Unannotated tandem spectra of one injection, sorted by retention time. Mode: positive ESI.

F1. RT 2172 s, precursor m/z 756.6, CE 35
{"data": [[293.5, 1670], [417.2, 2356], [478.2, 1582], [496.4, 7123], [500.4, 9999], [514.3, 723], [607.3, 1121], [615.4, 923], [690.6, 1013], [737.9, 1659], [739.0, 3552]]}

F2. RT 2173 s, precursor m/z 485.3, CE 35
{"data": [[172.3, 811], [190.0, 429], [267.3, 908], [281.0, 633], [301.3, 704], [310.1, 923], [313.6, 3020], [321.3, 568], [323.6, 1031], [358.8, 2148], [372.1, 2568], [392.4, 604], [408.6, 1560], [429.3, 463], [441.4, 1431], [444.3, 560], [449.3, 9999], [467.0, 7655]]}

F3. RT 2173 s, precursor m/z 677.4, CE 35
{"data": [[321.4, 960], [375.2, 1341], [376.1, 1036], [394.2, 2710], [505.5, 666], [545.1, 959], [578.4, 1490], [602.3, 1645], [614.8, 958], [626.5, 1645], [631.6, 3232], [658.5, 2032], [659.4, 9999]]}

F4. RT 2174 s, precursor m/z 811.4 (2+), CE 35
{"data": [[666.1, 2328], [680.1, 6825], [680.9, 1993], [722.3, 652], [723.1, 1356], [727.7, 657], [736.6, 9999], [737.5, 1832], [788.1, 1545], [788.9, 451], [793.1, 571], [793.9, 684], [1065.4, 883], [1066.4, 512], [1164.4, 1653], [1165.4, 2228], [1221.4, 793], [1222.5, 884]]}

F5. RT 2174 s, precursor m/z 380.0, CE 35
{"data": [[310.0, 867], [311.1, 3432], [311.9, 9999]]}

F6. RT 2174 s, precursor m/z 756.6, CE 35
{"data": [[270.3, 975], [288.4, 1037], [357.3, 1395], [476.1, 740], [478.4, 7695], [490.4, 2044], [496.5, 6196], [500.4, 9999], [573.6, 1692], [615.5, 4672], [647.7, 1915], [650.3, 680], [702.3, 1391], [720.3, 2384], [738.7, 7509]]}

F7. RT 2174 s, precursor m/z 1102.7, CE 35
{"data": [[339.1, 958], [391.2, 489], [485.3, 2079], [486.2, 2395], [504.3, 591], [607.3, 1006], [608.4, 1390], [647.3, 3020], [648.3, 2685], [665.2, 9999], [666.3, 9716], [892.3, 915], [893.3, 595], [971.5, 599], [1043.3, 621], [1044.4, 2187], [1083.6, 1445], [1084.6, 3874]]}

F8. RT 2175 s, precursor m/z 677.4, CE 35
{"data": [[399.4, 1233], [465.1, 2428], [478.0, 1150], [515.5, 2842], [644.6, 897], [646.4, 926], [648.0, 9999]]}

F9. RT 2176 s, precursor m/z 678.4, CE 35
{"data": [[280.3, 3051], [352.3, 4646], [434.4, 965], [467.4, 851], [479.1, 1031], [493.5, 2868], [497.4, 1230], [531.3, 1239], [537.4, 9999], [579.9, 1295], [646.5, 898], [660.4, 4636]]}

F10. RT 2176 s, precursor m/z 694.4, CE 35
{"data": [[335.3, 2624], [374.3, 6987], [437.1, 3632], [497.3, 3466], [533.1, 5483], [541.5, 9999], [660.2, 4497]]}

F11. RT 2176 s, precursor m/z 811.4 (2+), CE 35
{"data": [[666.1, 2693], [680.0, 7079], [680.8, 1306], [722.6, 2141], [723.4, 562], [728.0, 652], [736.6, 9999], [737.5, 1759], [788.1, 1625], [793.2, 726], [794.1, 508], [995.4, 484], [1065.4, 1140], [1066.4, 599], [1164.5, 1986], [1165.5, 1736], [1221.4, 991], [1222.5, 996]]}

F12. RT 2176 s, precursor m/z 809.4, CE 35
{"data": [[379.1, 1149], [583.8, 366], [663.2, 472], [664.3, 662], [665.9, 713], [678.7, 1093], [679.5, 1081], [680.2, 2063], [681.3, 942], [697.3, 1217], [735.6, 981], [764.4, 1752], [765.9, 445], [780.4, 9999], [781.4, 3762], [789.9, 443], [791.3, 3437], [792.3, 704]]}

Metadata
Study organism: Spinacia oleracea
MS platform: LTQ-FT (Thermo Fisher Scientific)
Run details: tissue: leaf; treatment: normal film; organism: Spinacia oleracea; cultivar: Wasesaradaakari
